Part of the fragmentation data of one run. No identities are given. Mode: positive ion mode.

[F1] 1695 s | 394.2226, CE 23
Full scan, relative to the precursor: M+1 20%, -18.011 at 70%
mz: 260.2462 196.1951 258.1774 212.9518
Relative intensity: 1.000 0.975 0.950 0.852

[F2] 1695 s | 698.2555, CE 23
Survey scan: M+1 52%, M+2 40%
mz: 295.1036 239.0942 369.1231 221.0844 304.3458 365.1421 619.8965 315.1314 371.0657
Relative intensity: 1.000 0.818 0.779 0.768 0.430 0.427 0.417 0.392 0.371

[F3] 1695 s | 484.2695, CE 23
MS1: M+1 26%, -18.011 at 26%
mz: 195.0351 63.9154 146.9583 239.0832 61.9828
Relative intensity: 1.000 0.895 0.867 0.862 0.846

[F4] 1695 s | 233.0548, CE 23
mz: 233.0544 82.9699 88.9782 51.9018 195.2155
Relative intensity: 1.000 0.090 0.088 0.087 0.084

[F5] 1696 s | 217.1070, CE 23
mz: 217.1067 155.0702 52.9738
Relative intensity: 1.000 0.390 0.150

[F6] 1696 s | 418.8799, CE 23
mz: 57.2544 81.7856 51.8892 66.4372 186.4169 131.0729 103.5588 59.4818 170.5596 101.9905 170.6400 71.6779 127.0674
Relative intensity: 1.000 0.885 0.855 0.850 0.844 0.839 0.833 0.823 0.811 0.803 0.789 0.783 0.771

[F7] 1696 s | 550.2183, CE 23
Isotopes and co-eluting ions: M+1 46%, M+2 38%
mz: 288.6466 263.0647 79.8174 73.7250 265.9345 404.5972
Relative intensity: 1.000 0.833 0.818 0.817 0.761 0.724

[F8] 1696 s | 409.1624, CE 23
mz: 409.1619 318.7929 282.1745 120.1220 262.9416 175.8218 224.8189 243.9162
Relative intensity: 1.000 0.486 0.271 0.225 0.223 0.214 0.213 0.213

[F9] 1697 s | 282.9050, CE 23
mz: 54.9375 96.0850 162.9983 118.1343 68.9928 162.8130
Relative intensity: 1.000 0.921 0.897 0.875 0.826 0.810

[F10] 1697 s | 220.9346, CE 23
mz: 90.9767 74.0846 117.9998 88.9781 148.8775 98.0025
Relative intensity: 1.000 0.237 0.188 0.181 0.181 0.169

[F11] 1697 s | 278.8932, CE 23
mz: 136.0984 234.7910 264.1878 122.0027 122.8599
Relative intensity: 1.000 0.876 0.741 0.704 0.678

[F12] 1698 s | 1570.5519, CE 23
mz: 1489.2069 214.3141 423.4496 800.4359 824.0369 623.7928 764.2190 561.5082 307.6559 844.1288 525.5091 309.1673
Relative intensity: 1.000 0.943 0.930 0.925 0.900 0.882 0.850 0.829 0.825 0.816 0.814 0.781

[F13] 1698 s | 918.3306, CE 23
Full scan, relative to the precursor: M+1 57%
mz: 368.9981 211.8913 484.9116 332.8930 540.3905
Relative intensity: 1.000 0.981 0.962 0.938 0.853

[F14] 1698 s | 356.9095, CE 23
mz: 111.0706 103.1412 221.8569
Relative intensity: 1.000 0.963 0.936

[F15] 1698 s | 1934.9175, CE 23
mz: 572.9067 843.2017 1071.0365 1597.3534 177.2088 695.6096 245.5487 1774.8506 180.1248 1057.4506 207.4762 172.0269 319.8029
Relative intensity: 1.000 0.977 0.965 0.956 0.925 0.924 0.918 0.904 0.893 0.891 0.861 0.812 0.792

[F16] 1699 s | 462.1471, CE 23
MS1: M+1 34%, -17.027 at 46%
mz: 64.9320 148.8143 195.7785 179.9088 61.9459 128.1083 240.2982 261.2405 297.1747
Relative intensity: 1.000 0.980 0.951 0.867 0.862 0.850 0.850 0.824 0.810

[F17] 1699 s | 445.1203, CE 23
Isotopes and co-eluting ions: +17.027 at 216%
mz: 359.0289 365.1594 240.1344 68.0703 66.0214 372.0630
Relative intensity: 1.000 0.772 0.742 0.740 0.732 0.688

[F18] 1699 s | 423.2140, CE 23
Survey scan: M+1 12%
mz: 423.2137 144.1373 122.0201 280.7809 130.0638 69.9469 50.9524
Relative intensity: 1.000 0.119 0.104 0.104 0.104 0.097 0.092

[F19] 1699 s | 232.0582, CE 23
mz: 232.0576 148.9834 191.0803 230.2713 59.0655 224.1185
Relative intensity: 1.000 0.163 0.159 0.154 0.133 0.128

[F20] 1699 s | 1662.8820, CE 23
mz: 202.0655 154.5192 502.5035 290.3277 219.0790 260.4064 334.6193
Relative intensity: 1.000 0.734 0.729 0.674 0.654 0.622 0.581

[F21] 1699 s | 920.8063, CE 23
mz: 565.1819 606.5397 634.3864 667.4939 725.3089 151.9012
Relative intensity: 1.000 0.972 0.951 0.893 0.892 0.891

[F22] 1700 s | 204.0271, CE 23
mz: 204.0270 88.9782 159.1497 107.0246
Relative intensity: 1.000 0.151 0.134 0.130

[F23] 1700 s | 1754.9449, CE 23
mz: 1750.9856 177.8949 1486.2289 1542.1721 193.7220 558.4475 541.7875
Relative intensity: 1.000 0.868 0.859 0.792 0.779 0.736 0.691

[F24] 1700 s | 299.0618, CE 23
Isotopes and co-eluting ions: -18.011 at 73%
mz: 299.0612 73.8970 113.0880
Relative intensity: 1.000 0.689 0.655

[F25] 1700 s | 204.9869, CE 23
mz: 204.9869 88.9783 112.8972 73.9294
Relative intensity: 1.000 0.204 0.114 0.094

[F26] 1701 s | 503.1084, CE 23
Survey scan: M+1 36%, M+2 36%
mz: 299.0611 415.0370 281.0500 344.9792 149.0452 473.4302 209.2668 61.0584 155.9218 270.2213
Relative intensity: 1.000 0.587 0.320 0.279 0.276 0.242 0.216 0.212 0.205 0.193

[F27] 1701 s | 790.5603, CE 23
mz: 605.5524 137.9717 171.0089 282.7535
Relative intensity: 1.000 0.654 0.447 0.411

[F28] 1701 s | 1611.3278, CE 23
mz: 468.3512 1012.0470 751.3619 1423.4091 271.9087 408.6280 594.9760 177.9332 213.6599 309.8966 184.5871
Relative intensity: 1.000 0.976 0.970 0.939 0.920 0.906 0.903 0.890 0.869 0.865 0.849

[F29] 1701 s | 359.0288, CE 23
mz: 64.3933 88.9780 89.8354 66.7225 140.7324 132.5085 88.5339 64.4491 62.3146 86.4370 95.6636 63.7549 124.7050 82.8442 267.3533
Relative intensity: 1.000 0.963 0.920 0.918 0.891 0.889 0.887 0.857 0.846 0.841 0.832 0.827 0.827 0.826 0.825

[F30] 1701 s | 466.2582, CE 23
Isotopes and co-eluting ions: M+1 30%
mz: 314.8912 57.0789 244.2303 402.0345 228.9366 58.0516 423.7018 115.9199
Relative intensity: 1.000 0.976 0.940 0.915 0.909 0.902 0.848 0.830

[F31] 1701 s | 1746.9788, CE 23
mz: 946.8218 752.3152 488.1698 755.0758 159.0014 1116.3256 277.0860 180.2631 1304.4297 217.7392 718.2686
Relative intensity: 1.000 0.903 0.893 0.879 0.874 0.847 0.825 0.812 0.801 0.790 0.778

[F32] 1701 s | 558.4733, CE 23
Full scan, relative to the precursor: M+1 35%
mz: 152.8519 417.9104 228.2699 286.9583 63.0758 195.0826 279.2103 224.1766
Relative intensity: 1.000 0.999 0.914 0.877 0.852 0.782 0.765 0.760

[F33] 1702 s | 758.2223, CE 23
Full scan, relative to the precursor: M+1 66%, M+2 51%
mz: 299.0615 429.0884 503.1079 355.0700 359.0282 281.0508 415.0347 239.0952 221.0849 758.2216 295.1031 341.0175 225.0426 167.0556 369.1235 149.0448 344.9774 692.8818 542.1298 466.1042 302.8249
Relative intensity: 1.000 0.638 0.612 0.418 0.378 0.343 0.326 0.232 0.131 0.114 0.101 0.090 0.075 0.065 0.062 0.057 0.056 0.054 0.051 0.048 0.042

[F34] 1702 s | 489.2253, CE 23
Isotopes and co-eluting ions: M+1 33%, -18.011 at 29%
mz: 489.2265 328.6685 217.8229 168.9916 114.0890
Relative intensity: 1.000 0.112 0.108 0.101 0.100

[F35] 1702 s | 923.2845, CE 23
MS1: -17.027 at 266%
mz: 923.2834 107.9669 152.1447 662.2147 132.0298
Relative intensity: 1.000 0.315 0.251 0.232 0.210

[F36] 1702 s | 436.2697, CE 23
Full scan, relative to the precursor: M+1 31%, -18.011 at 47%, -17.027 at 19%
mz: 123.0178 112.8910 224.1443 238.0574
Relative intensity: 1.000 0.964 0.954 0.876

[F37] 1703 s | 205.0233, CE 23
mz: 205.0230 88.9784
Relative intensity: 1.000 0.154

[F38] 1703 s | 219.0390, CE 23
mz: 219.0381 98.2690 55.2762 141.3407 69.5087
Relative intensity: 1.000 0.247 0.241 0.219 0.205

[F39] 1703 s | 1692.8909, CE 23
mz: 587.9078 949.6743 642.5198 451.3490 820.6178 173.4526 418.6789
Relative intensity: 1.000 0.905 0.805 0.747 0.690 0.671 0.635

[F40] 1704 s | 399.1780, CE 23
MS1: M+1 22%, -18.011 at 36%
mz: 399.1777 86.3764 111.5873 340.5640 75.2523 118.9434 135.7885 346.4938
Relative intensity: 1.000 0.028 0.026 0.025 0.025 0.025 0.023 0.021

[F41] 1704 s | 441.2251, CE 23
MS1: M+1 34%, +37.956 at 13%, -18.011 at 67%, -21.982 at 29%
mz: 441.2245 245.9809 156.9550 230.9133 201.2147 169.0630 121.9799 53.9431 60.8942
Relative intensity: 1.000 0.055 0.053 0.052 0.052 0.051 0.051 0.051 0.045

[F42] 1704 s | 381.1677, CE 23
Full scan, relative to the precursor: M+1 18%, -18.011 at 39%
mz: 381.1671 209.1274 369.4330 78.8875 104.9512 318.1094 127.8334 130.9193
Relative intensity: 1.000 0.089 0.076 0.075 0.068 0.067 0.065 0.063

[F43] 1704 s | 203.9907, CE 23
mz: 203.9905 80.0784 100.9033 58.9520
Relative intensity: 1.000 0.179 0.146 0.140

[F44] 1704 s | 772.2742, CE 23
mz: 221.0857 193.6644 88.9782 100.6127 226.0633
Relative intensity: 1.000 0.856 0.800 0.745 0.723

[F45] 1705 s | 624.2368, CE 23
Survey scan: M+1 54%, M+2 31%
mz: 140.8636 552.3271 311.2427 150.0291
Relative intensity: 1.000 0.997 0.965 0.942

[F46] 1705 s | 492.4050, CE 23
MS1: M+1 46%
mz: 60.0090 310.3234 68.9890 235.0106 374.0147
Relative intensity: 1.000 0.890 0.828 0.827 0.811

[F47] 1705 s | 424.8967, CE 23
mz: 163.9855 406.0412 119.8921 131.0075
Relative intensity: 1.000 0.944 0.942 0.849

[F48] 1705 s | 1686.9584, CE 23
mz: 202.0658 1336.9166 617.7241 367.9803 518.6594
Relative intensity: 1.000 0.864 0.863 0.787 0.750

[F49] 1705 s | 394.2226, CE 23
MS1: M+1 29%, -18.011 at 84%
mz: 88.9783 150.1185 175.0365 111.1264
Relative intensity: 1.000 0.930 0.926 0.916

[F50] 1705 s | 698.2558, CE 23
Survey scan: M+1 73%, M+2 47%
mz: 239.0956 369.1213 221.0853 80.9482 435.6713 446.0586 85.9973 542.9314 611.0302 593.2625 668.3015
Relative intensity: 1.000 0.977 0.603 0.490 0.490 0.475 0.472 0.452 0.407 0.406 0.394

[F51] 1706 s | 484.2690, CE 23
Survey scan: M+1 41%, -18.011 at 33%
mz: 278.2435 138.1446 90.0128 383.1721
Relative intensity: 1.000 0.945 0.910 0.828

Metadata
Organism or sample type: Homo sapiens
MS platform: Thermo Orbitrap Exploris 240
Sample: material: cultured fibroblast cells; time: 72 hours post infection; treatment: HCMV infection (TB40/E-GFP); strain: HFF-hTERT fibroblasts; chromatography: Reversed phase; Phenomenex Kinetex C18 (100 x 2.1mm,2.6um)
Dataset: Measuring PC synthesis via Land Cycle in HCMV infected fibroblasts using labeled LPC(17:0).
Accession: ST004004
